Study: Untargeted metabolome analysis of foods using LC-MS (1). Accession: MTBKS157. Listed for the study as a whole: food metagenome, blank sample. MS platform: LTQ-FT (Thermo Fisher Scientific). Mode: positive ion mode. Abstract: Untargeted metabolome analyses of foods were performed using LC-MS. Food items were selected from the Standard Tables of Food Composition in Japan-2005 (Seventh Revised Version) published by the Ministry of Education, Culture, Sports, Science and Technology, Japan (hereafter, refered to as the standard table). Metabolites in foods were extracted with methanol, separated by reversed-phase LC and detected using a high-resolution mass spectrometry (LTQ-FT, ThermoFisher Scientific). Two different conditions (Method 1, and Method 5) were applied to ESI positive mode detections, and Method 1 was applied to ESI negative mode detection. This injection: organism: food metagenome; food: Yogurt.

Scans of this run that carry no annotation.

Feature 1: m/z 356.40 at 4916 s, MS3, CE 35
mass: 338.4283 312.5065 339.3549 106.1326 241.5181 288.3152 274.3664 197.3472
Rel. Int.: 100 16 5 5 4 3 2 1

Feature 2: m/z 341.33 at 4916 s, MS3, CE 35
mass: 323.1435 251.3889 133.0492 159.1358 187.1972 281.5464 209.2164 172.9904 299.1642 114.8416 134.9998 146.8823 233.4240 247.0667 285.2161
Rel. Int.: 100 24 16 14 12 10 8 8 8 7 6 6 6 4 4

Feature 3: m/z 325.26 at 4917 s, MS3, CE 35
mass: 307.2339 171.0192 247.2274 289.3302 185.0763 177.1457 195.3312 144.8550 130.6706 249.4489 211.3004 128.8748 168.9995 156.8146 225.0201 151.0680 135.3612 241.2519 142.8194 123.0388 108.8905 255.4663
Rel. Int.: 100 31 29 16 13 11 10 9 9 9 8 8 8 7 5 5 4 4 4 4 4 4

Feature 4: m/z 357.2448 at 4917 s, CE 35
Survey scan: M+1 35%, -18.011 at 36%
mass: 341.3249 340.6607 251.1793 315.3105 264.9599 323.1315 257.2077 293.9608 295.2557 313.3243 252.9034 273.3427 158.9098 124.9449 328.2549
Rel. Int.: 100 21 13 6 4 3 3 2 2 2 2 1 1 1 1

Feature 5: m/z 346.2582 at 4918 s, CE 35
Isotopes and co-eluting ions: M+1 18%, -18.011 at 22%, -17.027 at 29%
mass: 329.1948 328.2416 279.3063 293.3248 151.1619 310.3870 281.1360 297.2779 211.1142 275.3455 227.2457 281.9797 195.2358 223.1999 308.3716 311.1198 253.3034 137.1114 149.0541 117.0183 251.9895 249.1514
Rel. Int.: 100 99 77 74 38 36 29 29 28 25 23 22 21 20 19 18 18 17 17 15 13 12

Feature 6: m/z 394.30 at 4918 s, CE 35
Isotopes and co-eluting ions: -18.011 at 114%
mass: 340.9741 207.1440 312.3008 294.0009 304.1518 363.1292 302.9450 317.1635 385.3555 359.3949 217.1823 184.9888 243.0775 344.6643 343.9935 269.2500 312.9964 271.2606 201.1057 212.9505 336.1461 186.9401
Rel. Int.: 100 83 78 65 57 54 50 49 43 43 41 38 28 23 22 19 18 16 16 14 10 9

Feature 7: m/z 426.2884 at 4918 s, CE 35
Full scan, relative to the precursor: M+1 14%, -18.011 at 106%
mass: 408.0300 339.2961 392.4000 409.1810 385.0966 336.7481 377.4371 308.2675 271.2732 218.1098 149.0878 390.2054 345.0238 167.1208 215.2524 416.6758 340.0720 398.4242 157.1924 201.0807 236.0004 311.2607
Rel. Int.: 100 22 22 21 19 16 14 13 12 12 12 10 9 9 9 7 5 5 5 5 5 4

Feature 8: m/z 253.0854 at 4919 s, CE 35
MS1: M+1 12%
mass: 235.2853 195.2191 137.0208 223.0537 183.1537 165.1900 216.2682 188.8439 199.9611 209.0243 207.0227 143.0341
Rel. Int.: 100 22 19 17 13 11 8 6 5 5 3 3

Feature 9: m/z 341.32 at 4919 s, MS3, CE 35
mass: 323.4089 251.2119 247.3393 305.4371 158.9849 244.8473 135.0927 257.0026 149.0287 233.3127 163.1862 231.1892 269.2535 181.2116 295.1533 172.8464 123.2007 169.0390 240.9315 133.0775 271.3137 151.0902
Rel. Int.: 100 59 44 19 18 12 10 9 7 6 6 6 6 5 5 5 4 3 3 3 3 2

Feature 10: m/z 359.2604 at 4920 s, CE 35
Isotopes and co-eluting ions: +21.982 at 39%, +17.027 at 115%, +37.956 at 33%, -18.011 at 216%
mass: 341.3132 340.6936 251.2147 265.2971 247.1569 323.2570 341.9669 163.1660 121.1401 133.0495 184.0559 191.2433 126.8310
Rel. Int.: 100 28 23 15 4 4 3 3 2 2 1 1 1

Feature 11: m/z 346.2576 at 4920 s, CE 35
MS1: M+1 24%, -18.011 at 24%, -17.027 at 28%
mass: 328.1545 329.1344 293.1553 310.2761 268.9839 311.0865 315.1010 279.2912 197.1505 297.1685 199.1574 235.1782 233.0790 151.1384 288.0367 190.8305 168.8824 177.1533 134.9138 156.9323 185.0855 243.9514
Rel. Int.: 100 52 43 39 32 31 24 21 18 17 17 14 13 12 11 8 7 7 5 5 5 5

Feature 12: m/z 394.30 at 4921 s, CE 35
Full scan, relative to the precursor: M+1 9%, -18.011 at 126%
mass: 376.1235 341.3727 377.1480 347.9911 257.1466 331.2134 281.1661 345.1865 363.2193 169.1455 229.0162 217.1743 171.1940 149.1776 330.3842
Rel. Int.: 100 79 50 41 28 25 22 17 16 16 11 10 9 6 6

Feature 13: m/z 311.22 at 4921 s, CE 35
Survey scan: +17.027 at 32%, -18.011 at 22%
mass: 293.1744 275.2299 253.1037 290.8557 233.2815 269.1219 225.2120 165.0962 282.9221 199.1809 237.2973 251.2710 221.1830 142.9925 215.1966 168.9906 256.2177 241.2584 118.9729 213.1370 195.1449 155.0214
Rel. Int.: 100 10 6 4 3 3 3 3 2 2 2 2 2 1 1 1 1 1 1 1 1 1

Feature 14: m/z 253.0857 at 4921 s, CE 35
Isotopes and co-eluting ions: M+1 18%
mass: 235.0583 150.9614 225.1411 238.0641 195.2335 133.0370 217.1761 211.1327 193.0458 169.0612 191.2375 177.1334 197.1408 136.9518 157.0667 147.0939 96.9754 231.9441 148.9386 222.9528 152.8544 152.0669
Rel. Int.: 100 52 24 18 18 14 12 10 10 9 6 6 6 6 6 5 5 5 5 4 4 4

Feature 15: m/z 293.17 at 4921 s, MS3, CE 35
mass: 275.2394 251.1936 235.1974 137.1022 257.0774 233.1760 150.9742 237.2508 211.1172 145.1390 139.0877 153.1228 111.1413 197.0817 193.2280 165.2801 199.3267 122.9392 172.9983 239.2548 183.1817 163.0033
Rel. Int.: 100 31 19 13 11 9 9 8 7 7 7 7 5 5 5 5 4 3 3 3 3 3

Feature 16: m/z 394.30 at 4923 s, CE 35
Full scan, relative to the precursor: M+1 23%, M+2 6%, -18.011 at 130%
mass: 376.0252 377.0632 359.1867 363.0247 295.1887 205.2406 364.7174 231.2533 348.2574 149.0023 127.9001 316.1526 344.0184 245.0928 170.1176
Rel. Int.: 100 45 38 27 25 24 19 15 12 8 8 7 7 4 4

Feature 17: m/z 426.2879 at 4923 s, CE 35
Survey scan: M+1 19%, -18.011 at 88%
mass: 408.2365 407.4634 390.4557 409.3265 391.4034 241.2323 263.2212 285.0677 333.2097 342.3132 337.2289 395.2000 281.3259 355.7653 331.7547 323.9333 411.1389 366.1122 332.3895 304.3038 410.2438 187.0351
Rel. Int.: 100 51 39 26 15 14 12 11 9 9 9 9 8 8 7 7 7 6 6 6 5 5

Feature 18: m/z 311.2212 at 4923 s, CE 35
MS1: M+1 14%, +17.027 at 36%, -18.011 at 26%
mass: 293.1508 275.2106 253.0973 265.2011 211.2078 225.1399 235.1516 239.1526 229.2868 290.8882 185.1178 283.1905 196.8964 150.9026 227.1125 169.1785 257.2472 221.1304 149.1866
Rel. Int.: 100 13 4 4 3 2 2 2 2 2 2 2 1 1 1 1 1 1 1

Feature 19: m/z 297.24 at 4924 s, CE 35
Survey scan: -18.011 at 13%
mass: 279.2177 261.2158 239.2216 197.0927 225.0213 183.0112 255.1348 169.0401 233.1404 209.2100 138.9536 219.1602 234.9084 240.9761 243.0243 179.1583 287.8546
Rel. Int.: 100 8 8 4 3 3 2 2 2 2 1 1 1 1 1 1 1

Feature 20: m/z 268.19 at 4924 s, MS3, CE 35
mass: 212.0756 252.1738
Rel. Int.: 100 7

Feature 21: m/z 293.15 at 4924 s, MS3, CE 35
mass: 275.1639 235.2859 251.0999 257.1771 247.0119 209.1594 193.0865 162.9929 151.0239 197.1452 265.0927 185.0713 229.3322 109.0919 166.9794 249.2282 169.0809 199.1509 152.9374 233.3021 182.9936 181.0271
Rel. Int.: 100 29 25 22 17 14 13 10 10 8 8 6 6 5 5 5 4 4 4 4 4 4

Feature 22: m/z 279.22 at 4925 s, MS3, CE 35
mass: 261.3922 181.4177 221.1378 173.1396 141.0341 222.8890 112.5047 203.1324 155.1129 194.8481 95.2806 243.5695 183.2033 179.4035 96.9669
Rel. Int.: 100 33 31 29 18 18 16 16 14 14 14 12 10 9 7

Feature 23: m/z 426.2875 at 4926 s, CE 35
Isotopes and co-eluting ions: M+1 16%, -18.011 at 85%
mass: 408.3485 407.6729 220.2639 287.7935 398.9162 376.3069 366.3930 390.6618 385.3657 373.0868 314.0974 380.2583 305.1345 409.4155 237.9593 398.2425 221.1952 251.0939 341.4169 281.0695 207.1782 356.2000
Rel. Int.: 100 43 24 8 7 6 6 6 6 5 5 5 5 4 4 4 4 4 3 3 3 3

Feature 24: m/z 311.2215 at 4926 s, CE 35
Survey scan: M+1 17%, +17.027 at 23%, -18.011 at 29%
mass: 293.2265 275.2910 253.2317 269.2541 251.0460 283.1089 227.2127 195.0897 209.0813 213.2249 241.2049 164.9387 183.0101 180.9219 269.9529 266.8339 211.0844 265.1826 169.0799 155.0483 266.0044 184.9074
Rel. Int.: 100 18 8 4 4 4 2 2 2 2 2 2 2 2 2 1 1 1 1 1 1 1

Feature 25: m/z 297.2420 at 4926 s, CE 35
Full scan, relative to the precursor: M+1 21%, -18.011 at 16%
mass: 279.2500 239.2025 237.2164 261.2899 197.0245 287.9740 221.2218 227.2242 139.0371 281.0724 243.0910 225.0077 152.9041 253.1471 251.2880 183.0686 211.1787 123.1527 219.1356 155.0242 223.2468 235.2357
Rel. Int.: 100 9 8 6 6 5 3 3 2 2 2 2 2 2 2 2 2 2 2 2 2 2

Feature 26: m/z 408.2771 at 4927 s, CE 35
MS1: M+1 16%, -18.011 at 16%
mass: 390.1052 341.4163 391.0053 358.9306 332.2563 373.1417 265.0180 358.0499 323.0195 378.8015 157.0339 246.2194 196.8833 212.9205 218.1959 171.0939 270.9694 283.2965 357.2600 147.1916 217.0965 364.8505
Rel. Int.: 100 59 56 38 35 33 30 25 24 23 23 22 19 19 17 17 15 14 13 13 12 11

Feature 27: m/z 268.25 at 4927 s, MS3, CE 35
mass: 212.0788 252.0600 183.6630
Rel. Int.: 100 10 2

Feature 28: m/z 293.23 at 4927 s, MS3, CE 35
mass: 275.2230 251.2645 235.1624 209.2286 257.2424 197.0026 203.2933 92.9987 249.4177 193.2167 135.1031 149.1922 194.8844 159.0093 152.9583 215.2114 233.3018 219.1121 229.2429 154.7003 168.9698 239.2022
Rel. Int.: 100 23 17 14 13 13 8 7 7 6 6 6 5 5 5 4 4 4 4 3 3 3

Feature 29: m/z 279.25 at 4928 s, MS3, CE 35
mass: 261.2045 221.3076 243.2005 109.0927 120.9850 255.6620 169.1632 94.9748 237.5112 176.9565 84.9788 203.3091 147.1072 154.5094 80.9286 137.1301 191.6269 155.3641
Rel. Int.: 100 35 29 23 23 19 15 15 14 11 10 10 10 9 6 6 6 4

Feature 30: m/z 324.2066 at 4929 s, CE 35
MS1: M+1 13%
mass: 268.2079 212.1863
Rel. Int.: 100 3

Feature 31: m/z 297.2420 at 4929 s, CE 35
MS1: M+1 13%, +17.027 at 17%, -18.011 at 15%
mass: 279.1780 239.1314 237.3004 261.1617 211.2451 197.0836 183.1262 255.0047 221.1859 251.2271 233.0701 199.1270 269.1887 184.9491 169.1285 135.1192 96.9233 253.1752 227.1351
Rel. Int.: 100 8 4 4 4 4 3 3 3 2 2 2 2 2 2 1 1 1 1

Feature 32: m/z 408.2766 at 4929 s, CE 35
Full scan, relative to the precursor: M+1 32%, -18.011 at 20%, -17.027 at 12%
mass: 341.2382 389.8418 391.2071 390.4430 359.0625 380.3839 265.1897 283.2893 362.8556 372.1549 253.8206 319.0555 336.1322 337.4182 385.4411 398.6942 181.0851 323.3284 325.4003 399.6861 393.2912 150.9892
Rel. Int.: 100 62 51 50 46 42 31 29 29 28 26 20 18 18 17 17 17 17 15 14 13 12

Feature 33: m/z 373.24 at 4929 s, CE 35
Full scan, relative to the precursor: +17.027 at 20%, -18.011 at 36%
mass: 355.1821 279.2066 265.2162 224.7902 299.0409 173.0554 261.3085 281.2189 186.9760 293.2855 215.1543 262.8112 251.2159 355.9644 327.1029 284.1470 160.9977 150.9035 339.0268 170.8989 210.9478 168.9345
Rel. Int.: 100 46 17 10 7 6 6 5 4 4 4 3 3 3 3 3 3 3 2 2 2 2

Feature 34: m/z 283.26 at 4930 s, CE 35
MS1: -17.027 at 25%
mass: 265.2499 247.2162 224.9179 149.1756 101.0160 94.8941 134.9861 177.1155 124.9538 138.9757 220.9546 190.9787 126.9829 143.0078 115.0711 267.1299 141.0404 122.9896 241.0861 211.0662 151.0412 171.1812
Rel. Int.: 100 33 6 5 4 4 4 4 4 4 4 3 3 3 3 3 3 3 2 2 2 2

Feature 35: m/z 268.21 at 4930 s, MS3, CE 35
mass: 212.1160 252.2277 166.2507 184.0490
Rel. Int.: 100 5 2 1

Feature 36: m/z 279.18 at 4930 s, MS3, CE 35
mass: 261.2184 169.0829 243.1267 161.0459 147.0100 237.2210 164.9828 221.1864 132.8391 201.3866 183.0851 96.8537 150.9680 108.9821 99.0222 137.0027 193.3405 249.2168 235.4150 95.2202 233.3385 223.2357
Rel. Int.: 100 49 37 24 22 22 21 17 16 15 14 13 10 10 10 9 9 9 7 6 5 5

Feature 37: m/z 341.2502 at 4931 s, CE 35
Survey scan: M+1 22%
mass: 323.2542 247.2873 121.0750 135.1036 160.9471 217.1927 245.1584 285.3271 149.0143 231.1914 173.1261 143.0419 295.1598 305.2426 175.0671 147.1087 189.1106 187.0204
Rel. Int.: 100 4 3 2 2 2 2 2 2 1 1 1 1 1 1 1 1 1

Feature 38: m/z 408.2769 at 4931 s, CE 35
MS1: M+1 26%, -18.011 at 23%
mass: 341.3624 373.1859 390.3303 306.0584 160.9111 391.2461 147.0672 381.3205 150.1807 151.0979 355.2634 367.2200 398.7316 315.8332 323.2482 190.9454 284.0573 267.1150 257.1162 338.0720 209.2260 336.0654
Rel. Int.: 100 89 51 41 23 18 17 16 15 14 13 13 12 11 9 9 8 7 7 6 6 6

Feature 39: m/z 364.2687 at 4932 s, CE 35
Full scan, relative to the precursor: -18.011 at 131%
mass: 305.2418 347.2322 346.0417 328.7721 248.2107 315.0701 181.0531 328.0989 264.0752 210.0935 210.9308 295.1723 320.8916 355.3434 141.1550 193.0888 322.1138 203.2070 148.8983 280.2205 114.8894 300.2200
Rel. Int.: 100 94 79 41 27 24 23 23 19 15 14 13 11 10 10 9 9 8 8 7 7 7

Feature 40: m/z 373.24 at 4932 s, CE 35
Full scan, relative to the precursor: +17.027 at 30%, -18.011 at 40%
mass: 355.3559 279.2995 265.2564 173.1709 273.2531 299.3157 175.1118 283.2255 275.2934 196.9769 311.0589 356.2219 327.2956 170.7864 337.0707 143.0641 338.9891 284.1085 363.7814 179.1655 271.2001 328.4033
Rel. Int.: 100 37 18 8 6 6 6 6 5 5 5 5 5 5 5 4 4 4 3 3 3 3

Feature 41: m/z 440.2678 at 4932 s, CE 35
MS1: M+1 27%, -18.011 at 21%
mass: 422.1881 350.2368 188.9209 320.2773 383.4347 353.4215 404.2564 387.2669 351.2621 335.3468 277.0923 395.1331
Rel. Int.: 100 40 36 30 16 12 9 8 7 6 5 5

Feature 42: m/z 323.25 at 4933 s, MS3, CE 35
mass: 305.2863 245.3232 247.2303 197.1976 281.4270 183.0014 156.9150 287.1719 295.1745 135.1614 168.9782 265.4748 241.0216 191.1199 148.9860 267.1363 163.1993 193.1256 195.0575 277.2433 211.1245 223.0246
Rel. Int.: 100 43 41 17 17 12 11 11 11 10 9 7 6 6 6 6 5 5 5 5 5 4

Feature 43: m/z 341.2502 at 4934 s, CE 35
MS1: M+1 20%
mass: 323.2625 247.2238 305.2391 108.9681 160.9825 231.1349 135.0462 175.0639 146.9231 295.1888 149.0850 120.9646 173.1201 203.0386 217.1168 189.0109
Rel. Int.: 100 6 2 2 2 2 1 1 1 1 1 1 1 1 1 1

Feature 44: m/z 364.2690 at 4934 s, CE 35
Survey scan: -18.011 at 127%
mass: 211.1966 346.2349 315.2968 160.9662 329.2010 266.3237 346.8857
Rel. Int.: 100 74 56 40 31 23 20

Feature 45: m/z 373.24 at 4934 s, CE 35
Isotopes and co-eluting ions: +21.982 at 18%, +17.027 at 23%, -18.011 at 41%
mass: 355.2724 279.2670 281.2194 357.0827 339.3062 265.2924 363.6761 319.2669 364.3267 132.9231 329.2955 173.0552 330.2477 351.8338 143.1031 165.0423 184.9630 356.3003 270.9061 287.3233 196.9538 154.9706
Rel. Int.: 100 52 18 9 9 7 4 4 4 4 4 4 4 3 3 3 3 2 2 2 2 2

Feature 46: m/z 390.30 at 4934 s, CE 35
mass: 341.3691 359.0723 355.1019 373.0656 378.2587 344.9253 164.9494 315.8508 312.7815 298.0621
Rel. Int.: 100 9 5 4 2 2 2 1 1 1

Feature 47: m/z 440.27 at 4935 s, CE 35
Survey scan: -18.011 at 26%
mass: 422.0258 404.1205 396.1626 145.1448 405.1091 423.1771 352.2416 293.2828 390.7954 227.9772 157.1602 224.9637 349.2517 172.0859 149.0260 244.1042 165.0745 131.0338 379.2466 325.2143 269.2917 412.7339
Rel. Int.: 100 58 47 47 46 42 37 22 21 20 18 17 17 15 15 15 14 14 14 13 12 11

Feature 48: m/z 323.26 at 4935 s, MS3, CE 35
mass: 305.2400 247.2858 183.0781 287.2506 245.2574 169.1283 197.1973 267.2151 277.2006 135.0911 167.1442 107.0405 213.1642 225.0532 157.1483 281.2922 145.1485 201.1031 170.9981 184.9958 239.1823 163.2443
Rel. Int.: 100 42 30 23 21 21 17 15 13 12 10 8 8 8 7 7 7 7 7 6 6 6

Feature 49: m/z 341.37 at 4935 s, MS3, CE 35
mass: 323.3201 121.1003 217.0750 231.1413 135.0668 160.9498 247.2582 147.0735 211.1074 305.3161 213.3193 159.1070 177.7582 191.1809 241.4901
Rel. Int.: 100 7 6 5 5 5 3 2 2 2 2 2 1 1 1

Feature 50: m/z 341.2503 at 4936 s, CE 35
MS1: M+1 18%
mass: 323.2726 247.1173 305.3146 175.0741 146.9271 217.0669 109.0263 149.1669 187.1548 189.0588 156.9785 160.9886 287.3516 203.0336
Rel. Int.: 100 5 3 2 2 2 2 2 2 1 1 1 1 1

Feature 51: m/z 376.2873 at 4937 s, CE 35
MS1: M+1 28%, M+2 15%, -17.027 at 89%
mass: 341.2943 359.2574 358.3464 348.2791 324.6989 302.2398 183.1153 168.9442 191.1608 211.9668 287.2003 122.1176 328.2089 193.1465 326.6931 313.0210 203.1818 321.1467 312.0484 283.7570
Rel. Int.: 100 29 25 17 17 11 9 7 7 7 7 6 6 6 6 6 4 4 3 2

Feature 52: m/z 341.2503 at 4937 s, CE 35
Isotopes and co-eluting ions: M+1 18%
mass: 325.3287 307.0874 294.3687 301.3030 169.1700 137.0061 123.0928 195.0609 268.9858 161.0478 183.1727 135.0467 121.0292
Rel. Int.: 100 3 3 2 1 1 1 1 1 1 1 1 1

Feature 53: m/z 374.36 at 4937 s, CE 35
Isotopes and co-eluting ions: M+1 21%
mass: 356.4330 342.9308 365.8296 322.9912 121.9278 279.2566 265.1402 209.0915 124.9456 280.2744 266.8393 271.3287 324.9263 339.2098 118.0258 223.2740 288.2035 297.0468 330.6885 278.1201 148.1560 131.0995
Rel. Int.: 100 10 7 7 6 5 5 5 5 4 4 3 3 3 3 3 3 3 3 2 2 2

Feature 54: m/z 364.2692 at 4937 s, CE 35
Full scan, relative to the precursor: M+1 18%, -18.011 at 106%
mass: 346.0759 347.1668 305.1639 262.2880 112.9923 323.0967 314.8942 136.8880 345.1956 140.9104 297.2535 276.0642 202.8686 192.1961 329.0375 237.0356 219.1930 135.1727 320.3476 277.2454 123.1605 316.8667
Rel. Int.: 100 45 33 30 21 18 18 16 16 14 14 13 13 13 13 12 11 11 10 9 9 9

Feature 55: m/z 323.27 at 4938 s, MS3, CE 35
mass: 305.2098 247.3044 183.1190 239.2380 281.2718 245.3149 163.1610 169.1264 156.9191 151.0253 170.8180 149.1431 287.1130 185.1669 277.4060 205.0268 197.1195 143.1597 159.1107 165.1828 295.2585 166.9739
Rel. Int.: 100 82 39 32 28 23 21 20 15 14 13 13 13 9 9 7 6 6 5 5 5 4

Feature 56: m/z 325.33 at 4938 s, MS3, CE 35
mass: 307.3121 247.1546 155.2727 149.0808 182.9682 168.9049 229.3565 144.9074 135.0815 151.1480 132.3559 184.8789 255.4353 249.4006 171.2270 215.0532 279.3151 137.1471 245.4332 199.4038 240.9922 178.2427
Rel. Int.: 100 26 6 4 4 3 3 3 3 3 2 2 2 2 2 2 2 2 2 2 2 1

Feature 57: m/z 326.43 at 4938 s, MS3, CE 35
mass: 147.4892
Rel. Int.: 100

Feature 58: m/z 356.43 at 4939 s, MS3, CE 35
mass: 338.4814 161.2460 339.1807
Rel. Int.: 100 6 6

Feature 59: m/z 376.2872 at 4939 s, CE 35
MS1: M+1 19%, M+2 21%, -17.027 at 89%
mass: 327.3864 358.7003 341.2912 357.3687 123.0701 299.1627 353.7776 312.9382 154.9877 285.7705 334.9140 308.8582 345.0684 340.1143 227.0562 177.9566 236.9571 315.1032 213.2530 246.7420 278.1188 344.2899
Rel. Int.: 100 97 71 39 7 7 7 7 6 6 4 4 4 4 4 3 3 3 3 3 3 3

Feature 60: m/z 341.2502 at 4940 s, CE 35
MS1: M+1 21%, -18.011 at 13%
mass: 325.3356 247.2043 307.1728 324.6665 294.0522 133.0883 130.9209 199.2054 311.0848 293.3058
Rel. Int.: 100 5 4 4 2 1 1 1 1 1

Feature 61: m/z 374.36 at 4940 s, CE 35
mass: 326.3644 356.3164 357.1291 342.9753 312.3419 339.2759 122.0504 249.0483 279.2896 266.1386 175.0955 327.8020 324.7247 267.8633 313.9631 279.9953 239.1883 179.8127 275.2376
Rel. Int.: 100 50 8 7 4 3 3 2 2 2 2 2 2 2 1 1 1 1 1

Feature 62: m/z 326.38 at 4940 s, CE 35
mass: 186.1966 308.2778 269.3018 285.2983 295.2870 252.1598 215.1361 184.2367 250.8277 187.1608 233.1142 254.1371 228.0457
Rel. Int.: 100 6 4 2 2 2 2 2 2 2 1 1 1

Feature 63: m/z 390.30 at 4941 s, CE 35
mass: 341.2545 359.0351 355.1054
Rel. Int.: 100 7 2
